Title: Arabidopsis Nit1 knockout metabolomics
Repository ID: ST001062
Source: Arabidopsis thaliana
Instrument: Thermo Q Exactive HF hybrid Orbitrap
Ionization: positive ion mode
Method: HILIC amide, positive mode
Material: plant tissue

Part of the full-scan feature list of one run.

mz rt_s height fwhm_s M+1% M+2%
72.0445 477 9.6e5 3 - -
605.2055 477 9.6e5 2 - -
110.0272 477 7.5e5 3 - -
136.0928 478 2.5e6 3 - -
323.1243 478 1.2e6 2 23 -
212.1031 478 9.2e5 3 - -
258.1451 478 2.7e6 3 19 -
233.1132 478 1.8e6 3 - -
515.2605 478 1.3e6 3 30 -
235.1114 478 1.2e6 4 - -
144.0657 478 6.9e6 5 6 -
249.0373 478 2.5e6 6 - -
206.0848 478 2.2e6 3 5 -
553.1437 478 1.4e6 2 16 -
286.1764 478 1.3e6 5 - -
147.0223 478 9.2e5 5 - -
353.1348 478 8.9e5 2 - -
86.0602 479 2.2e6 3 - -
365.1824 479 1.2e6 3 28 -
303.1377 479 1.2e6 3 - -
246.1451 479 9.0e5 5 - -
218.1269 479 8.7e5 2 - -
91.0520 479 8.4e5 3 - -
265.0678 479 4.6e6 3 9 6
118.0864 479 3.4e6 18 - -
332.1454 479 3.2e6 3 15 -
300.1292 479 3.2e6 4 10 -
436.1452 479 2.9e6 3 20 -
337.1397 479 1.9e6 3 - -
260.1608 479 1.8e6 3 15 -
259.1405 479 1.5e6 3 - -
345.2137 479 1.1e6 2 - -
366.1697 479 1.1e6 3 - -
259.0427 479 8.3e5 2 - -
188.1281 479 7.6e5 9 - -
74.0965 480 3.0e6 2 - -
304.1771 480 2.6e6 3 16 -
397.1538 480 2.4e6 3 20 -
357.2136 480 1.4e6 4 14 -
258.0975 480 8.8e5 4 - -
91.0584 480 4.7e6 2 - -
198.0875 480 4.2e6 3 10 9
419.1120 480 9.3e5 3 25 -
241.0742 480 9.2e5 10 - -
256.0818 481 5.1e6 3 14 -
391.1036 481 1.6e6 3 16 -
407.0776 481 1.3e6 3 - -
198.0487 481 8.7e5 2 - -
136.0994 481 7.6e5 3 - -
203.1028 481 2.0e6 2 9 -
129.1023 481 1.8e6 11 - -
541.1824 481 1.7e6 2 25 -
335.0952 481 1.7e6 6 15 -
262.1288 481 1.7e6 7 15 -
124.0394 481 8.4e5 3 - -
294.1186 481 8.4e5 3 - -
275.1240 482 6.4e6 3 13 -
88.0758 482 4.7e6 8 - -
116.0709 482 3.6e6 3 - -
147.0765 482 3.4e6 8 5 -
269.1610 482 1.4e6 2 11 -
319.1003 482 1.1e6 5 - -
173.0559 482 1.1e6 7 - -
351.0691 482 1.1e6 3 - -
170.1177 482 8.3e5 25 - -
341.0959 482 1.2e6 3 - -
319.1137 482 1.0e6 3 22 -
357.0696 482 1.0e6 2 - -
123.0652 483 1.9e6 2 - -
374.1659 483 4.3e6 3 15 -
365.0878 483 1.4e6 3 - -
372.0839 483 1.3e6 2 15 -
381.0619 483 1.1e6 3 - -
388.0579 483 1.1e6 2 - -
122.0813 483 1.0e6 3 - -
102.0914 483 9.4e5 4 - -
350.1019 483 8.8e5 2 - -
302.1448 484 6.9e6 4 12 3
205.1185 484 5.4e6 4 7 -
305.1458 484 4.6e6 3 10 -
74.0965 484 3.3e6 12 - -
349.1146 484 2.9e6 3 13 -
285.1183 484 2.0e6 3 11 -
330.1761 484 1.7e6 4 12 -
215.1138 484 1.7e6 2 - -
184.1810 484 1.3e6 3 - -
294.1548 484 1.3e6 3 15 -
114.0551 484 1.1e6 6 - -
87.0442 484 7.6e5 4 - -
356.0770 484 6.2e6 3 13 13
279.1190 484 1.1e6 3 - -
129.0658 484 8.2e5 2 - -
258.1186 485 2.0e6 3 8 -
212.0226 485 2.0e6 3 - -
279.0480 485 7.8e5 3 - -
130.0500 485 4.8e6 3 5 -
263.0740 485 3.8e6 3 9 -
395.1929 485 3.4e6 2 20 -
266.1601 485 3.3e6 3 - -
248.1131 485 2.4e6 3 10 -
192.0690 485 1.6e6 3 - -
192.0868 485 1.3e6 4 - -
174.0763 485 1.2e6 3 - -
263.1241 485 1.1e6 4 9 -
128.0707 485 8.8e5 8 - -
330.1398 485 8.5e5 4 - -
223.0814 485 7.9e5 3 - -
233.0923 485 3.7e6 4 17 -
112.9999 485 1.6e6 4 - -
413.1058 485 1.1e6 2 21 -
303.1377 485 1.0e6 4 13 -
325.1430 485 9.2e5 2 - -
280.0852 486 3.0e6 2 11 -
228.1709 486 2.8e6 3 10 -
393.1194 486 8.6e5 2 - -
130.0693 486 4.6e6 2 7 -
429.1330 486 3.5e6 3 20 -
83.0604 486 2.1e6 3 7 -
74.0601 486 2.0e6 2 - -
112.0757 486 1.7e6 1 - -
70.0652 486 1.5e6 1 - -
134.0973 486 1.5e6 3 - -
209.0845 486 1.1e6 2 - -
240.2073 486 9.3e5 3 - -
375.1767 486 7.5e5 3 - -
454.1854 487 9.5e5 3 - -
303.1666 487 4.7e6 2 12 -
189.1235 487 4.0e6 3 9 -
287.0699 487 3.9e6 3 16 -
404.1767 487 1.6e6 3 14 -
70.0652 488 5.4e6 4 5 -
213.0639 488 4.3e6 4 9 7
176.1051 488 3.2e6 4 - -
112.0870 488 2.7e6 4 - -
230.1978 488 2.4e6 3 - -
217.1185 488 2.3e6 3 14 -
158.0813 488 1.2e6 3 - -
200.1760 488 1.0e6 3 - -
157.0972 488 9.6e5 3 - -
116.0707 489 4.0e6 11 - -
164.0707 489 1.9e6 3 - -
162.0949 489 1.4e6 3 - -
382.2010 489 9.8e5 3 - -
222.0798 489 7.9e5 5 - -
177.0871 489 2.6e6 4 5 -
306.0489 489 1.7e6 3 - -
357.2136 489 1.4e6 5 - -
419.1453 489 9.5e5 2 45 -
175.1195 489 9.3e5 4 - -
435.0904 489 8.0e5 4 25 -
88.0758 490 4.5e6 2 - -
173.0924 490 6.7e6 3 8 -
187.1080 490 2.9e6 4 18 -
219.0978 491 4.0e6 5 9 -
118.0652 491 1.9e6 27 - -
229.0322 491 1.5e6 2 - -
245.0061 491 1.2e6 2 - -
229.1298 491 9.8e5 3 - -
184.0719 491 2.0e6 3 13 -
244.0948 492 6.5e6 3 7 -
88.0758 492 4.9e6 3 - -
278.1238 492 4.4e6 5 14 -
277.1034 492 2.9e6 3 - -
249.1084 492 1.9e6 5 8 -
259.0428 492 1.7e6 4 - -
286.0925 492 1.6e6 4 17 -
275.0166 492 1.5e6 4 6 12
222.0980 492 1.3e6 5 12 -
247.1291 492 3.2e6 2 11 -
365.1060 492 9.8e5 4 - -
349.1723 492 8.6e5 4 - -
116.0707 493 4.8e6 7 - -
261.1085 493 9.6e5 4 - -
510.2202 493 8.1e5 2 - -
88.0758 493 5.9e6 5 5 -
74.0602 493 3.5e6 5 - -
71.0493 493 1.0e6 3 - -
158.0272 493 5.1e6 3 7 -
214.0777 493 8.1e5 33 - -
502.2625 494 1.1e6 3 34 -
214.1017 494 8.7e5 5 - -
346.0552 494 1.3e6 3 15 -
161.0922 495 2.5e6 5 - -
64.0190 495 4.0e6 3 - -
64.0201 495 2.6e6 3 - -
90.0551 495 2.1e6 13 - -
73.0289 495 1.4e6 3 - -
363.0902 495 9.8e5 3 - -
352.0655 495 8.0e5 3 - -
331.1504 496 5.5e6 3 15 -
245.1610 496 1.9e6 4 - -
194.1541 496 1.3e6 51 - -
345.0796 496 8.4e5 3 - -
379.0642 496 7.9e5 3 - -
344.0757 496 7.7e5 4 - -
170.1654 496 2.9e6 4 12 -
488.2106 496 1.1e6 2 - -
388.1354 497 2.3e6 3 16 -
289.1219 497 1.1e6 3 - -
164.0920 497 1.0e6 5 - -
196.0642 497 7.7e5 3 - -
124.0871 497 4.2e6 4 9 -
176.1051 497 3.0e6 3 - -
70.0652 497 2.3e6 3 - -
258.1097 497 1.6e6 3 - -
125.0710 497 1.4e6 4 - -
139.0867 497 1.4e6 3 - -
349.2085 497 1.1e6 1 - -
206.1025 497 6.4e6 6 - -
152.0568 497 4.3e6 5 - -
88.0758 497 4.0e6 3 - -
146.1653 497 1.2e6 8 - -
421.1930 497 9.9e5 2 - -
398.1297 497 8.8e5 6 - -
312.1306 498 3.5e6 2 15 -
97.0285 498 5.8e6 1 - -
251.1063 498 1.7e6 2 - -
254.1136 498 1.6e6 3 - -
517.2245 498 1.6e6 2 22 -
143.0816 498 1.1e6 2 - -
176.0919 499 2.9e6 4 6 -
462.1823 499 2.7e6 3 17 -
69.0336 499 2.1e6 2 - -
361.0704 499 1.6e6 2 - -
284.0977 499 8.0e5 3 - -
238.0923 499 2.0e6 3 - -
580.2089 499 1.3e6 2 27 -
363.0685 499 9.5e5 2 - -
308.0979 499 8.0e5 2 - -
115.0391 499 7.8e5 2 - -
289.0920 499 6.4e6 3 13 -
263.0877 499 5.9e6 2 11 7
198.0974 499 4.3e6 4 9 -
342.1399 499 3.8e6 2 18 -
400.1454 499 3.7e6 2 18 -
259.0816 499 3.2e6 4 9 -
256.1021 499 2.7e6 3 17 -
307.1027 499 2.3e6 4 14 -
99.0442 499 2.3e6 3 - -
358.1348 499 2.1e6 2 - -
527.1588 499 2.0e6 4 21 -
90.0356 499 1.9e6 4 - -
109.0285 499 1.7e6 3 - -
347.0953 499 1.3e6 2 - -
205.0822 499 1.3e6 3 - -
90.0374 499 1.1e6 4 - -
204.0869 499 1.1e6 4 - -
509.1481 499 1.1e6 2 - -
522.2033 499 1.1e6 3 - -
168.0657 499 9.3e5 4 - -
274.0925 499 9.2e5 3 - -
239.0586 499 7.9e5 5 - -
543.1329 499 7.8e5 2 - -
271.0815 499 7.5e5 3 - -
265.1219 500 2.0e6 3 - -
246.1451 500 3.7e6 3 11 -
261.1084 500 3.0e6 3 17 -
252.1444 500 2.0e6 3 7 -
340.1242 500 1.9e6 3 17 -
252.1080 500 1.5e6 7 - -
726.3822 500 1.1e6 2 80 -
210.0800 500 9.4e5 5 - -
147.0765 501 5.3e6 3 - -
504.1928 501 5.2e6 3 25 4
116.0707 501 4.0e6 2 - -
222.0797 501 3.3e6 6 - -
234.0975 501 3.2e6 5 - -
569.1912 501 2.6e6 3 26 -
174.0875 501 2.4e6 4 - -
98.0602 501 1.8e6 3 - -
487.1561 501 8.2e5 3 - -
465.2349 501 7.6e5 4 - -
143.1545 501 2.0e6 3 - -
118.0652 501 1.8e6 10 - -
233.1211 501 1.8e6 9 27 -
144.0657 502 4.1e6 2 9 -
130.0864 502 1.2e6 3 - -
466.1193 502 9.8e5 2 - -
354.0790 502 9.6e5 2 12 -
616.1515 502 9.1e5 2 33 -
429.0434 502 5.6e6 2 14 7
147.0765 502 5.5e6 3 - -
413.0695 502 3.7e6 2 16 -
195.0688 502 3.6e6 2 8 -
230.0791 502 3.0e6 2 7 -
275.1353 502 2.8e6 2 9 -
130.0500 502 2.7e6 7 - -
148.0792 502 2.6e6 3 - -
263.1240 502 2.4e6 5 14 -
294.1188 502 2.3e6 4 10 -
379.1037 502 1.8e6 2 - -
467.1776 502 1.1e6 3 25 -
175.0716 502 1.1e6 2 - -
220.0818 502 9.5e5 2 - -
395.0778 502 8.5e5 2 - -
230.1138 502 8.0e5 5 - -
245.1135 503 5.2e6 2 10 -
293.1169 503 4.0e6 2 - -
178.1076 503 2.2e6 2 - -
388.1817 503 1.9e6 5 20 -
118.0652 503 1.7e6 2 10 -
347.1565 503 1.0e6 2 - -
245.1246 503 9.6e5 2 - -
228.0538 503 7.6e5 2 - -
244.1658 503 7.6e5 4 - -
332.1555 503 6.3e6 4 12 -
153.0759 503 3.0e6 4 8 9
231.1817 503 1.9e6 3 13 -
284.1166 503 1.4e6 6 - -
390.0858 503 1.2e6 3 16 -
117.0547 503 1.2e6 4 - -
390.1610 503 1.0e6 3 - -
360.1855 503 9.2e5 4 - -
315.1288 504 1.5e6 4 14 -
214.1020 504 7.6e5 7 - -
166.0534 504 3.2e6 1 - -
184.1084 504 8.3e5 4 - -
370.0984 504 7.7e5 3 - -
244.1295 504 6.9e6 3 11 -
730.1674 504 9.1e5 2 31 -
173.0923 505 3.8e6 3 9 -
74.0965 505 2.6e6 11 3 -
128.0707 505 2.5e6 5 9 -
192.1002 505 1.7e6 3 - -
337.1108 505 5.2e6 5 11 -
252.1444 505 3.7e6 2 12 -
76.0394 505 2.5e6 3 - -
213.0847 505 1.8e6 3 - -
353.0848 505 1.8e6 5 13 -
229.0587 505 1.3e6 3 - -
220.1294 505 1.2e6 3 - -
400.1453 505 9.2e5 4 11 -
192.0867 506 3.0e6 2 - -
88.0758 506 4.2e6 30 - -
187.1079 506 2.8e6 3 15 -
286.1510 506 9.1e5 3 - -
128.1183 507 5.6e6 3 - -
180.0690 507 3.5e6 2 - -
114.1027 507 1.5e6 3 - -
72.0809 507 1.5e6 3 - -
256.1031 507 9.2e5 2 - -
74.0713 507 8.2e5 2 - -
198.1239 507 3.6e6 3 11 -
330.1397 507 9.1e5 4 - -
100.0758 507 6.8e6 7 - -
280.0925 507 5.4e6 5 - -
402.2480 507 4.5e6 2 - -
296.0661 507 3.5e6 4 - -
256.9722 508 2.9e6 3 - -
185.0324 508 1.1e6 4 - -
125.0003 508 5.0e6 4 - -
184.0734 508 4.8e6 4 - -
169.0584 508 3.3e6 5 - -
253.1152 508 2.6e6 3 - -
263.2545 508 2.6e6 3 - -
98.9843 508 2.5e6 4 - -
146.5863 508 1.6e6 3 - -
147.5674 508 1.6e6 3 - -
64.7780 508 1.4e6 4 - -
171.0765 509 5.0e6 8 - -
393.1271 509 4.6e6 3 13 -
102.0551 509 3.2e6 8 - -
64.7769 509 2.0e6 4 - -
144.9203 509 1.7e6 3 - -
146.5884 509 8.0e5 5 - -
293.1460 509 3.6e6 6 - -
259.2586 509 1.8e6 3 - -
253.1212 510 1.9e6 4 - -
129.0659 510 1.9e6 8 - -
263.2486 510 1.9e6 4 - -
144.9227 510 1.6e6 5 - -
135.0814 510 5.3e6 6 - -
149.2787 510 1.7e6 3 - -
261.1181 510 2.1e6 5 - -
192.0504 510 1.5e6 2 - -
151.1015 510 1.1e6 5 - -
356.1191 511 2.9e6 3 - -
177.0397 511 1.8e6 2 - -
147.0632 511 1.6e6 5 - -
130.0581 511 1.5e6 7 - -
280.1393 511 1.1e6 7 - -
233.0771 512 8.5e5 3 - -
60.0447 512 6.1e6 1 - -
76.0394 512 1.6e6 5 - -
147.0939 512 8.2e5 2 - -
153.1113 512 8.2e5 5 - -
130.0443 513 2.5e6 3 - -
278.1169 513 1.2e6 4 - -
258.2177 513 9.6e5 3 - -
212.1760 513 2.6e6 3 - -
117.0296 513 2.5e6 3 - -
83.0605 513 1.7e6 3 - -
353.1167 513 1.3e6 3 - -
178.0591 513 1.1e6 3 - -
230.1866 513 1.0e6 3 - -
266.1237 514 5.6e6 4 14 -
323.1312 514 4.9e6 3 - -
375.0988 514 3.9e6 3 - -
261.1084 514 1.9e6 4 - -
147.5695 514 1.0e6 2 - -
